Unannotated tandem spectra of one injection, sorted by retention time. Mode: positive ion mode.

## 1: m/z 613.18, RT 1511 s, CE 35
451.12 100
452.10 20
594.95 8
433.12 7

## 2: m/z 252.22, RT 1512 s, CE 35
207.09 100
208.10 12
175.04 6
211.19 4
173.02 3
195.13 3
235.10 3

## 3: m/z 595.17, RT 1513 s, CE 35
433.19 100
434.21 16

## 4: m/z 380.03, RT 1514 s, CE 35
311.98 100
311.01 44
309.98 26
312.96 12

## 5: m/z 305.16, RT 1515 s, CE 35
288.92 100
286.24 39
305.21 38
287.11 26
262.77 19
259.15 15
269.05 13
284.89 12
216.92 10
184.10 10
258.18 10
218.30 9
275.76 7
239.85 7
296.39 7
280.57 7
295.74 6
260.15 6
145.10 6
219.11 5
186.88 5
181.17 5
263.83 5
201.15 5
297.33 4
283.78 4
256.19 4
293.75 4

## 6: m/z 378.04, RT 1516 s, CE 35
310.00 100
309.25 23
310.95 12
308.02 4

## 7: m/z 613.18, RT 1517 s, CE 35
451.09 100
452.09 19
594.94 11
433.12 7
399.31 3

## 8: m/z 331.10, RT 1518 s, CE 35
312.99 100
277.08 32
235.06 29
211.10 26
294.98 18
314.07 11
265.13 10
284.25 5
278.14 3

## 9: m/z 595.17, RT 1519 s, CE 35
433.14 100
434.11 15

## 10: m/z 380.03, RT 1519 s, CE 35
311.92 100
310.95 46
309.92 24
312.92 14

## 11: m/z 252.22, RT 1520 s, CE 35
207.01 100
208.03 8
175.19 5
174.17 4
243.74 3

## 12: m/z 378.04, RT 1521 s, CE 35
309.98 100
309.25 24
310.98 12
308.07 6

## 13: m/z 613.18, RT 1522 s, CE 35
451.11 100
452.14 17
594.93 16
433.18 10
399.30 4

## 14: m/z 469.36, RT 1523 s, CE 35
235.14 100
220.01 75
451.18 67
271.14 53
347.11 43
452.18 43
450.12 41
386.82 38
294.96 31
458.71 31
387.70 29
419.85 28
380.39 25
385.20 23
307.06 23
453.10 22
306.25 22
293.14 21
217.06 20
423.08 19
383.22 19
421.30 19
459.48 19
263.05 18
405.04 18
418.53 18
337.40 17
389.02 17

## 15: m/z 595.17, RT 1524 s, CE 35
433.07 100
434.17 15

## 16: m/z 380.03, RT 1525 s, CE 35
311.96 100
310.98 42
309.95 17
313.04 13

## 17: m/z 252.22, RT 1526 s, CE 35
207.01 100
208.10 7
174.18 7
175.02 5

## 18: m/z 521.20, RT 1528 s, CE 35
341.08 100
323.14 86
311.12 79
358.75 71
163.15 50
161.13 42
217.07 14
503.17 13
451.11 12
325.13 11
474.56 11
432.31 10
347.13 10
291.22 9
187.09 9
345.13 8
179.19 8
455.16 8
220.12 7
279.13 7
502.03 7
446.09 6
504.19 6
473.37 6
370.35 6
511.47 6
313.01 5
499.74 5

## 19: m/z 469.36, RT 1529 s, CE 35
398.80 100
235.30 89
271.20 81
451.18 80
450.08 65
220.18 59
423.21 52
307.12 37
417.86 37
386.66 32
308.11 30
398.16 30
452.13 29
339.15 29
262.96 28
380.82 28
387.98 28
458.65 27
319.79 25
306.34 25
459.99 25
340.35 24
399.96 24
424.10 22
400.61 21
383.11 20
346.80 20
293.11 18

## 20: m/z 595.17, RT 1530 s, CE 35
433.16 100
434.16 14

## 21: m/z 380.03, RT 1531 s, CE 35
311.98 100
311.01 41
309.97 20
312.99 11

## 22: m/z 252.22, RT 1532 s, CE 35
207.05 100
208.09 9
175.05 8
235.09 3

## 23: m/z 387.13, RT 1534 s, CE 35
343.15 100
344.15 14
301.06 7
369.11 5
227.12 4

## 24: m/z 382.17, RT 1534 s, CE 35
312.95 100
313.94 76
364.57 68
346.78 50
311.92 25
314.97 10
363.68 6
362.12 4
248.89 3

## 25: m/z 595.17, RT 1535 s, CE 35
433.12 100
434.10 15

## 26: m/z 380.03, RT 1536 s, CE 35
311.97 100
311.01 39
310.01 22
312.95 13

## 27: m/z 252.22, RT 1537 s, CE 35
207.10 100
208.13 8
211.04 4
175.14 4
173.13 3

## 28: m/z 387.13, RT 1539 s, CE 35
343.16 100
344.15 13
301.13 5
369.01 4

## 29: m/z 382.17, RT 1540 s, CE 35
312.99 100
313.95 79
364.59 54
347.00 33
311.92 29
315.00 10
346.18 5
249.04 3

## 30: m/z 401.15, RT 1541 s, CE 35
272.07 100
273.06 14
255.06 7
254.24 4

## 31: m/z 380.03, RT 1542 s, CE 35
311.97 100
311.02 45
309.99 18
312.98 13

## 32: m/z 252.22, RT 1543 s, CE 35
207.07 100
208.14 9
175.10 6
211.11 4
231.25 3

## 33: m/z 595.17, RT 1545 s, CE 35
433.15 100
434.15 14

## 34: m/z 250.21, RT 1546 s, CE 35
172.97 100
115.00 32
174.00 11
117.06 11
175.06 7
230.95 7
101.09 5

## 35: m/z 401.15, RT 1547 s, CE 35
272.09 100
273.07 10
255.04 7

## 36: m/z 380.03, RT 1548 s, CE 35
311.96 100
310.97 39
309.93 22
312.95 13

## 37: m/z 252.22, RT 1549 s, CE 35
207.06 100
208.07 9
175.14 7
211.02 5
195.07 4

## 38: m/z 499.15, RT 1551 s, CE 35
163.05 100
324.86 48
336.99 10
307.17 8
481.09 7
434.08 6
335.03 5
164.15 4
324.20 4
181.03 4
336.05 4
145.08 3

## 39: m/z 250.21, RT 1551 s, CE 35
173.01 100
114.99 29
173.97 11
117.07 10
175.05 7
230.83 6
101.02 5
116.23 3

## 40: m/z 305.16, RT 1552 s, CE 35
286.02 100
262.79 57
289.06 41
287.08 39
265.02 31
305.26 28
288.03 24
259.27 13
263.95 11
217.02 11
268.07 10
145.02 9
260.19 8
207.56 7
173.99 7
215.87 7
245.09 6
297.55 6
247.04 6
244.14 5
284.26 5
269.13 5
296.01 5
246.01 5
172.33 5
261.18 5
270.17 4
295.14 4

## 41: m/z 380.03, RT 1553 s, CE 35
311.93 100
310.98 44
309.98 25
313.03 11

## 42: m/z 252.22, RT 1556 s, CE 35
207.10 100
208.15 8
175.18 6
174.17 4
211.09 3

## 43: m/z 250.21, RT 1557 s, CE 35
173.04 100
114.98 31
174.11 12
117.20 9
175.05 6
230.95 5
100.95 5
116.46 3

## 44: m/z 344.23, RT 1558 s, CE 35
327.12 100
328.11 10

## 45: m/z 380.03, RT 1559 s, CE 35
311.98 100
311.01 40
310.03 18
312.97 11

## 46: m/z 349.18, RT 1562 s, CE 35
142.14 100
303.09 68
304.19 59
349.24 52
330.24 43
305.22 39
124.13 33
184.08 30
329.40 19
332.06 18
331.23 14
286.12 14
274.83 14
262.30 13
211.11 13
143.18 13
268.28 12
231.82 12
166.21 10
260.57 8
302.08 7
337.83 7
307.03 6
287.24 5
325.48 4
186.63 4
217.99 4
249.73 4

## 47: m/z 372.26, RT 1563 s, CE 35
327.21 100
328.26 15

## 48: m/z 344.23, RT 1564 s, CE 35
327.17 100
328.28 12

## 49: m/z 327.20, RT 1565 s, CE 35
133.03 100
283.16 85
177.00 43
239.16 25
221.00 24
309.01 10
134.07 5
265.04 4
251.01 4

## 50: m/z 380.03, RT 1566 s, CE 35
311.98 100
311.02 46
309.97 18
313.07 13

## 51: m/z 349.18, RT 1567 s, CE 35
142.13 100
349.30 88
304.03 87
330.27 69
305.30 69
303.05 65
329.07 47
124.07 31
337.82 24
260.80 23
300.99 18
338.76 18
217.90 17
308.11 17
310.08 16
184.07 15
312.12 12
331.16 11
143.20 11
307.15 10
287.43 9
314.79 8
137.92 8
295.43 8
280.70 7
320.83 7
164.07 6
232.02 6

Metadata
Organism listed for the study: Lotus japonicus
Instrument: LTQ-FT (Thermo Fisher Scientific)
Sample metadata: tissue: flower; ecotype: MG-20; organism: Lotus japonicus
Study: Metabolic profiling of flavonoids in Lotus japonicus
